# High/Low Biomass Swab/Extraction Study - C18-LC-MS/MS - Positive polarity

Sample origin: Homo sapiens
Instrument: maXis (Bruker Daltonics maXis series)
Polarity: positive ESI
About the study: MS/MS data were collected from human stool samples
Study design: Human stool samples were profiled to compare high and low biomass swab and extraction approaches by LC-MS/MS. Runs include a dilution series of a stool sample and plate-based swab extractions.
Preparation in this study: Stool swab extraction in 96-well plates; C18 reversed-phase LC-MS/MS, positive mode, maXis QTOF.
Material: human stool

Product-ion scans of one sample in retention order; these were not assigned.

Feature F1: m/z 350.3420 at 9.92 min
-----
(111.117, 0.073)
(123.119, 0.066)
(124.085, 0.073)
(135.091, 0.047)
(139.111, 0.066)
(152.126, 0.114)
(158.962, 0.085)
(161.102, 0.082)
(167.064, 0.109)
(173.021, 0.074)
(190.117, 0.087)
(193.169, 0.079)
(200.114, 0.092)
(216.923, 0.063)
(217.075, 0.078)
(226.849, 0.087)
(226.918, 0.071)
(227.200, 0.081)
(231.140, 0.081)
(263.247, 0.084)
(266.214, 0.055)
(277.275, 0.047)
(281.058, 0.063)
(293.172, 0.055)
(307.198, 0.055)
(309.096, 0.078)
(309.149, 0.049)
(318.251, 0.068)
(319.309, 0.106)
(321.319, 0.089)
(322.311, 0.087)
(323.240, 0.060)
(333.318, 0.073)
(348.293, 0.073)
(350.343, 1.000)
-----

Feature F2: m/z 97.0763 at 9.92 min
-----
(96.081, 0.232)
(97.077, 1.000)
-----

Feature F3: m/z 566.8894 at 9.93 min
-----
(89.060, 0.255)
(90.979, 0.375)
(123.095, 0.321)
(124.086, 0.826)
(129.942, 0.239)
(158.964, 0.739)
(184.886, 0.239)
(187.075, 0.293)
(219.172, 0.190)
(226.065, 0.228)
(226.879, 0.168)
(226.952, 1.000)
(227.941, 0.234)
(335.893, 0.397)
(337.101, 0.321)
(362.923, 0.832)
(363.027, 0.353)
(382.872, 0.158)
(398.246, 0.168)
(409.863, 0.261)
(426.134, 0.293)
(428.160, 0.380)
(429.086, 0.217)
(430.911, 0.625)
(430.991, 0.212)
(431.916, 0.201)
(434.229, 0.234)
(445.252, 0.299)
(498.912, 0.217)
(559.865, 0.250)
(561.640, 0.179)
(563.998, 0.310)
(564.267, 0.250)
(564.645, 0.321)
(565.179, 0.250)
-----

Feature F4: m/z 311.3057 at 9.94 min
-----
(87.047, 0.629)
(97.063, 0.455)
(106.948, 0.341)
(114.091, 0.348)
(149.951, 0.326)
(158.969, 0.333)
(167.043, 0.394)
(175.041, 0.235)
(183.008, 0.280)
(183.110, 0.235)
(197.091, 0.258)
(213.136, 0.288)
(224.112, 0.348)
(226.951, 0.379)
(230.140, 0.303)
(233.218, 0.280)
(236.209, 0.356)
(242.924, 0.364)
(243.038, 0.235)
(247.037, 0.356)
(252.877, 0.136)
(254.135, 0.439)
(255.032, 0.227)
(271.164, 0.235)
(294.136, 0.295)
(294.238, 0.295)
(295.167, 0.455)
(309.205, 0.114)
(309.302, 0.644)
(311.307, 1.000)
-----

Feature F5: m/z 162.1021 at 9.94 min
-----
(95.068, 0.201)
(122.084, 0.255)
(124.094, 0.088)
(135.089, 0.146)
(136.086, 0.226)
(143.960, 0.102)
(162.103, 1.000)
-----

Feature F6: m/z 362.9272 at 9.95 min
-----
(90.976, 0.514)
(158.066, 0.030)
(158.965, 0.688)
(159.966, 0.133)
(167.049, 0.091)
(175.115, 0.140)
(194.093, 0.088)
(226.953, 1.000)
(227.959, 0.081)
(228.013, 0.049)
(228.950, 0.128)
(230.152, 0.074)
(275.120, 0.119)
(277.149, 0.128)
(280.122, 0.109)
(293.090, 0.151)
(294.952, 0.109)
(305.176, 0.030)
(316.211, 0.105)
(321.113, 0.056)
(321.323, 0.079)
(331.173, 0.060)
(335.205, 0.107)
(336.914, 0.079)
(361.140, 0.135)
(361.204, 0.153)
(361.234, 0.088)
(361.268, 0.021)
(361.321, 0.091)
-----

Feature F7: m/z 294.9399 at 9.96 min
-----
(77.016, 0.161)
(90.977, 0.632)
(120.855, 0.216)
(129.103, 0.167)
(145.119, 0.143)
(146.021, 0.140)
(148.090, 0.140)
(158.966, 1.000)
(163.077, 0.204)
(171.086, 0.112)
(181.877, 0.125)
(182.900, 0.085)
(183.089, 0.109)
(185.068, 0.103)
(215.097, 0.255)
(225.190, 0.122)
(226.952, 0.866)
(230.017, 0.149)
(235.247, 0.106)
(236.093, 0.128)
(238.098, 0.082)
(244.960, 0.115)
(253.092, 0.109)
(253.172, 0.152)
(255.121, 0.131)
(266.762, 0.070)
(275.731, 0.091)
(281.098, 0.176)
(291.703, 0.088)
(293.124, 0.146)
-----

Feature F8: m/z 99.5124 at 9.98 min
-----
(76.934, 0.183)
(79.009, 0.269)
(84.943, 0.220)
(86.116, 0.462)
(87.011, 0.258)
(88.002, 1.000)
(89.005, 0.263)
(89.105, 0.183)
(97.008, 0.699)
(98.006, 0.479)
-----

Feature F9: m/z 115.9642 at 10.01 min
-----
(74.937, 0.129)
(74.965, 0.078)
(89.991, 0.035)
(92.945, 0.071)
(95.062, 0.064)
(95.999, 0.078)
(97.083, 0.072)
(97.952, 0.072)
(97.990, 0.060)
(98.962, 0.051)
(102.946, 0.082)
(105.051, 0.065)
(113.964, 0.082)
(115.964, 1.000)
-----
